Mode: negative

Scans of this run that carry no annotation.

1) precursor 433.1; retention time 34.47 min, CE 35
[271.0,100], [272.0,15]

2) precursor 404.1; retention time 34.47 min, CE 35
[283.0,100], [284.0,12]

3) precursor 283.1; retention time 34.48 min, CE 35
[162.9,100], [163.9,8]

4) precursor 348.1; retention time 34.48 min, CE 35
[207.0,100], [290.8,27], [304.0,96], [305.1,4]

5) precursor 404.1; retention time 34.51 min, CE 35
[283.0,100], [284.0,12]

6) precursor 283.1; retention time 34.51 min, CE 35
[162.9,100], [164.0,7]

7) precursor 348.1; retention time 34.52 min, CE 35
[207.0,96], [290.9,24], [304.0,100], [305.0,5]

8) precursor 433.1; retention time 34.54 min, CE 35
[271.0,100], [272.0,14]

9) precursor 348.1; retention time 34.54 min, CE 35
[207.0,100], [208.1,4], [290.9,26], [304.0,100], [305.2,5]

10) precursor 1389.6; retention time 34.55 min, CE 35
[931.4,28], [1047.4,24], [1065.3,29], [1095.6,28], [1225.4,75],
[1226.3,100], [1228.4,49], [1255.6,50], [1257.6,60], [1258.3,32],
[1296.9,34], [1348.0,82], [1349.3,29], [1350.5,32], [1353.4,33],
[1368.3,81], [1369.5,46], [1370.6,31]

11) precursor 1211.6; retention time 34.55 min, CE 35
[887.3,10], [888.3,7], [917.3,7], [918.4,4], [1049.3,100],
[1050.3,60]

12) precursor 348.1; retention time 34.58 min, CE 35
[207.0,100], [208.1,5], [290.9,28], [304.0,93], [305.0,8]

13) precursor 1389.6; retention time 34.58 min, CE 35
[933.3,20], [1063.4,10], [1095.5,13], [1202.3,10], [1225.4,61],
[1226.4,35], [1227.2,46], [1255.4,19], [1257.1,15], [1258.4,13],
[1348.4,100], [1349.4,19], [1350.4,30], [1351.4,11], [1367.4,44],
[1368.4,23], [1369.5,38], [1370.6,28]

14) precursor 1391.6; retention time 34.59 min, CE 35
[933.2,44], [934.4,39], [1047.1,37], [1226.0,54], [1226.9,49],
[1227.5,88], [1228.5,28], [1229.5,44], [1230.6,28], [1256.6,69],
[1257.5,59], [1258.5,39], [1343.9,32], [1350.3,27], [1368.4,84],
[1369.3,68], [1370.4,89], [1371.9,100]

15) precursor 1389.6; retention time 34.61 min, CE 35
[932.8,12], [933.5,13], [1047.4,9], [1095.2,11], [1224.1,8],
[1225.3,46], [1226.4,40], [1227.6,17], [1228.3,22], [1255.3,15],
[1348.4,100], [1349.4,46], [1350.5,60], [1367.3,47], [1368.4,43],
[1369.3,31], [1370.6,17], [1371.9,8]

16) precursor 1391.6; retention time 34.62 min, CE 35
[933.3,35], [935.6,12], [1065.5,23], [1095.4,14], [1226.1,52],
[1227.3,98], [1228.7,52], [1229.6,19], [1257.2,26], [1258.6,15],
[1343.2,39], [1344.5,23], [1345.5,18], [1350.5,37], [1368.3,100],
[1369.4,85], [1370.5,49], [1371.5,20]

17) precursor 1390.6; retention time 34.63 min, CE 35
[1063.8,27], [1065.6,19], [1224.7,24], [1225.3,81], [1226.4,57],
[1227.4,51], [1228.2,17], [1229.3,24], [1255.2,43], [1257.5,28],
[1258.5,18], [1349.4,100], [1350.4,26], [1351.5,25], [1367.4,87],
[1368.4,82], [1369.4,73], [1370.5,43]

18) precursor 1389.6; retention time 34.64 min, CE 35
[930.9,7], [933.4,12], [1225.4,18], [1226.2,15], [1227.3,21],
[1228.4,10], [1255.5,7], [1257.1,6], [1348.4,100], [1349.3,40],
[1350.4,53], [1351.4,18], [1352.4,6], [1366.8,10], [1367.6,32],
[1368.6,43], [1369.5,33], [1370.4,8]

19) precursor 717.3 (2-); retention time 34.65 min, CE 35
[662.3,4], [671.2,53], [671.8,9], [694.2,100], [1342.8,4],
[1343.4,84], [1344.4,26]

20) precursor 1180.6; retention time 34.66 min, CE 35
[1049.4,7], [1134.3,100]

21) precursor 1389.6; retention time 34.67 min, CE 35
[933.6,8], [1063.4,6], [1065.6,6], [1224.7,19], [1225.6,20],
[1226.5,16], [1227.5,19], [1228.6,7], [1255.5,6], [1256.5,9],
[1348.3,100], [1349.4,27], [1350.5,44], [1351.5,16], [1367.4,58],
[1368.4,55], [1369.4,36], [1370.2,10]

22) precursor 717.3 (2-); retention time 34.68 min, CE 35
[662.3,4], [671.3,68], [694.2,100], [1343.4,88], [1344.4,26]

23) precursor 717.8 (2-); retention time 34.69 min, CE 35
[671.4,60], [672.3,7], [694.2,100], [695.2,9], [1342.8,4],
[1343.4,58], [1344.4,40], [1345.4,19]

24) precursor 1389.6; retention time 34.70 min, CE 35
[933.2,11], [1224.2,20], [1225.2,24], [1226.4,19], [1227.4,19],
[1228.2,6], [1254.4,7], [1257.3,8], [1342.2,7], [1344.2,6],
[1348.4,100], [1349.4,43], [1350.5,36], [1351.4,8], [1367.3,63],
[1368.4,44], [1369.4,50], [1370.5,20]

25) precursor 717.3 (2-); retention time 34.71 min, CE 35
[671.1,59], [671.8,14], [694.2,100], [1343.4,82], [1344.4,20]

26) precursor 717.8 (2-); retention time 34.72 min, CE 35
[671.4,59], [672.3,10], [694.3,100], [695.1,11], [1343.4,68],
[1344.4,37], [1345.5,17]

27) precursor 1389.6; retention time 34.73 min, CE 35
[931.3,9], [1224.6,14], [1225.7,17], [1226.5,28], [1227.4,28],
[1228.5,18], [1254.6,23], [1255.5,9], [1257.5,19], [1343.1,9],
[1344.2,9], [1348.4,100], [1349.4,49], [1350.4,30], [1367.4,62],
[1368.4,52], [1369.5,47], [1370.5,21]

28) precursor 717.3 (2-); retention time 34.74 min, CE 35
[662.1,5], [671.2,57], [671.8,9], [694.0,90], [694.7,14],
[1343.4,100], [1344.4,16]

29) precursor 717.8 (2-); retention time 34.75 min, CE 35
[671.1,55], [671.9,51], [694.0,100], [694.8,69], [1343.3,92],
[1344.3,52], [1345.4,27]

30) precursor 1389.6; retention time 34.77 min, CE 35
[933.2,20], [1225.3,17], [1227.4,29], [1228.4,16], [1255.0,19],
[1257.9,10], [1343.4,10], [1344.6,10], [1345.5,9], [1347.7,18],
[1348.4,100], [1349.5,40], [1350.4,27], [1351.3,21], [1367.4,50],
[1368.5,44], [1369.5,57], [1370.5,31]

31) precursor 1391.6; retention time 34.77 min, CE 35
[933.7,13], [1226.4,15], [1227.4,45], [1228.4,18], [1258.4,17],
[1259.4,9], [1343.1,16], [1343.9,7], [1344.9,11], [1350.4,21],
[1352.8,23], [1353.5,8], [1359.9,8], [1368.5,46], [1369.4,100],
[1370.6,71], [1371.3,13], [1372.4,25]

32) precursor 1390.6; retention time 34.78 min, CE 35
[933.1,15], [1065.4,15], [1066.6,11], [1225.5,18], [1226.3,15],
[1227.3,46], [1228.6,25], [1343.4,10], [1344.3,10], [1345.6,17],
[1349.4,29], [1351.6,13], [1353.6,10], [1367.4,57], [1368.5,36],
[1369.5,100], [1370.6,37], [1371.5,28]

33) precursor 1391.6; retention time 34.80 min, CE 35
[931.4,10], [934.2,16], [1065.4,17], [1098.3,8], [1227.2,42],
[1228.4,45], [1257.3,19], [1260.3,13], [1343.5,15], [1344.4,9],
[1345.4,23], [1350.7,19], [1359.0,18], [1368.4,33], [1369.5,100],
[1370.5,58], [1371.5,21], [1372.5,11]

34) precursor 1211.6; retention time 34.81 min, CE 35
[887.4,8], [888.4,6], [917.3,7], [918.4,4], [1049.3,100],
[1050.3,62]

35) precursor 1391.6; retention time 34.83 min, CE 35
[1065.6,25], [1104.8,21], [1226.5,22], [1227.3,78], [1228.3,61],
[1229.7,15], [1257.4,34], [1258.6,22], [1346.5,27], [1352.4,22],
[1353.5,46], [1354.5,43], [1355.4,52], [1368.5,33], [1369.4,91],
[1370.4,100], [1371.4,46], [1372.7,17]

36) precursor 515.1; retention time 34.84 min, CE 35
[173.1,4], [202.9,13], [255.1,5], [299.0,11], [317.0,10],
[335.1,5], [353.0,100], [354.0,18]

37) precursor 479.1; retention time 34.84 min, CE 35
[317.2,11], [388.0,7], [433.1,100], [435.2,9]

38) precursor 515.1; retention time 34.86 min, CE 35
[202.9,12], [299.0,13], [317.1,9], [335.0,4], [353.0,100],
[354.1,17]

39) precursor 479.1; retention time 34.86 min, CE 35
[317.2,10], [387.9,7], [431.9,5], [433.0,100], [435.1,8]

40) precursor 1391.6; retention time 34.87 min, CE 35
[903.2,16], [933.3,27], [1065.3,42], [1095.5,17], [1214.4,24],
[1227.4,58], [1228.4,61], [1229.3,21], [1257.3,29], [1341.8,19],
[1345.9,22], [1350.6,18], [1353.2,85], [1354.6,30], [1368.3,57],
[1369.3,100], [1370.5,77], [1371.5,24]

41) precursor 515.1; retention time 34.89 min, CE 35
[203.0,12], [255.0,5], [298.9,13], [316.9,7], [335.1,6],
[353.0,100], [354.0,16]

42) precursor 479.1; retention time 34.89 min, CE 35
[291.0,5], [317.2,12], [388.0,7], [432.0,5], [433.0,100],
[435.2,5]

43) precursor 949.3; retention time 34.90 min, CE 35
[285.0,14], [515.1,6], [663.2,21], [664.2,7], [707.1,82],
[708.1,26], [725.1,100], [726.2,29], [807.2,11], [887.1,39],
[888.1,19], [889.1,46], [890.1,22], [913.3,6], [931.1,36],
[932.1,19]

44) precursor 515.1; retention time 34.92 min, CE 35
[203.0,11], [255.1,5], [299.0,12], [317.0,7], [335.0,5],
[353.0,100], [354.0,15]

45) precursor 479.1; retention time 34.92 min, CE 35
[291.0,6], [317.2,12], [388.0,9], [431.9,6], [433.0,100],
[435.2,6]

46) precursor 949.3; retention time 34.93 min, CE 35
[285.1,16], [515.0,5], [593.1,5], [663.1,26], [664.2,4],
[707.1,81], [708.1,26], [725.1,100], [726.1,31], [807.1,9],
[887.1,50], [888.3,25], [889.2,41], [890.1,24], [931.1,39],
[932.1,15]

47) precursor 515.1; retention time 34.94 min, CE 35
[203.0,13], [255.1,6], [299.0,13], [317.0,9], [353.0,100],
[354.0,17], [355.0,4]

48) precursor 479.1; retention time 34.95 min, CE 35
[291.0,5], [317.2,9], [388.0,10], [431.9,4], [433.1,100]

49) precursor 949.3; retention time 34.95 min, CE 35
[285.0,16], [515.0,5], [663.1,23], [664.1,8], [707.1,94],
[708.1,27], [725.1,100], [726.0,26], [807.2,13], [887.1,49],
[888.2,23], [889.1,61], [890.2,25], [931.1,30], [932.0,12]

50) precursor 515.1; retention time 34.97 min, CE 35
[203.0,12], [255.1,5], [299.0,12], [316.9,7], [335.0,5],
[353.0,100], [354.0,18]

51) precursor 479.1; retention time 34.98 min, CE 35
[290.9,7], [317.1,10], [388.1,11], [431.9,6], [433.1,100],
[435.1,4]

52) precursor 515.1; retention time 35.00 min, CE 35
[202.9,10], [255.0,4], [299.0,12], [316.9,8], [335.1,5],
[353.0,100], [354.0,17]

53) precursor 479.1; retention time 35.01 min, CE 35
[291.0,13], [317.1,8], [388.0,19], [389.1,6], [409.8,5],
[431.9,12], [433.1,100], [434.0,5]

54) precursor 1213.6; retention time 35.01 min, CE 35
[889.3,11], [890.4,8], [919.3,7], [920.4,4], [1049.3,9],
[1051.3,100], [1052.3,63]

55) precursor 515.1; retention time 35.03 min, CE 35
[172.9,4], [203.0,13], [298.9,13], [316.9,8], [335.0,5],
[353.0,100], [354.1,19], [355.1,4]

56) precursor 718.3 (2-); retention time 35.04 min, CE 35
[671.3,6], [672.5,45], [695.1,100], [695.7,28], [1345.3,44],
[1346.4,20]

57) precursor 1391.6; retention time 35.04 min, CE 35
[933.3,17], [947.3,15], [1066.4,24], [1095.1,24], [1211.5,14],
[1227.3,100], [1229.8,15], [1257.0,23], [1257.7,17], [1258.4,22],
[1259.5,24], [1339.1,15], [1346.7,15], [1360.6,17], [1367.0,14],
[1369.4,57], [1370.4,47], [1371.8,21]

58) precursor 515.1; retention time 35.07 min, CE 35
[203.0,12], [299.1,12], [317.0,7], [335.0,5], [353.0,100],
[354.0,18]

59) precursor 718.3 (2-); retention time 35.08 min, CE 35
[671.3,5], [672.4,45], [694.3,10], [695.3,100], [1343.3,5],
[1345.3,35], [1346.5,22]

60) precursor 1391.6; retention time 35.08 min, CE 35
[819.0,23], [933.0,25], [947.0,14], [954.7,16], [1065.5,31],
[1066.3,21], [1226.5,37], [1227.6,48], [1256.2,42], [1257.5,47],
[1258.5,31], [1259.5,57], [1285.5,18], [1316.5,17], [1344.1,42],
[1369.2,100], [1370.7,33], [1371.5,35]

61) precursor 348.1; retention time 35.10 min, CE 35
[207.0,100], [208.0,4], [290.8,27], [304.0,97], [305.0,6]

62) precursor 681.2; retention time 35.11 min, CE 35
[637.1,100], [638.1,8]

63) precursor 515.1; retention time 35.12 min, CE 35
[203.0,11], [255.1,6], [298.9,13], [317.0,7], [334.9,6],
[353.0,100], [354.1,16]

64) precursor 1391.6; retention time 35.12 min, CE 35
[983.3,36], [1045.9,27], [1047.2,37], [1065.4,30], [1067.6,27],
[1169.1,25], [1227.5,100], [1256.3,25], [1257.4,60], [1299.7,28],
[1345.0,31], [1347.5,35], [1355.1,29], [1359.3,27], [1368.7,30],
[1369.6,41], [1371.1,74], [1372.5,24]

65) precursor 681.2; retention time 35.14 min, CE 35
[637.0,100], [638.1,7]

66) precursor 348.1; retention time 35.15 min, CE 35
[207.0,100], [208.1,5], [290.8,28], [304.0,100], [305.1,7]

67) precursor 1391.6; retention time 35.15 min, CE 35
[1065.5,61], [1226.3,86], [1227.4,75], [1228.4,38], [1230.4,33],
[1257.2,30], [1258.0,29], [1259.4,29], [1272.1,34], [1335.0,41],
[1341.6,35], [1344.1,60], [1345.7,33], [1353.8,27], [1355.5,38],
[1369.6,47], [1370.7,100], [1372.2,35]

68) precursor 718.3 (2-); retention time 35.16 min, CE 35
[671.3,40], [672.2,31], [672.9,19], [694.2,61], [695.2,100],
[1343.4,26], [1344.3,18], [1345.4,35], [1346.4,21]

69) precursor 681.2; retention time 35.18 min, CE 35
[637.0,100], [638.2,6]

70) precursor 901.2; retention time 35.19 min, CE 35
[707.0,100], [708.1,32], [721.1,5], [725.1,52], [726.2,17],
[739.0,24], [740.1,6]

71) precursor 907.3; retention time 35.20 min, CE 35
[723.1,28], [724.1,11], [741.1,100], [742.1,30]

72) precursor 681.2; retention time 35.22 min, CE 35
[637.1,100], [638.1,9]

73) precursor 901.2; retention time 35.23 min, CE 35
[707.1,100], [708.1,31], [721.1,6], [725.1,55], [726.2,18],
[739.1,21], [740.1,6], [751.0,4]

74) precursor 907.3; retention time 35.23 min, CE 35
[723.1,29], [724.0,8], [741.1,100], [742.1,29]
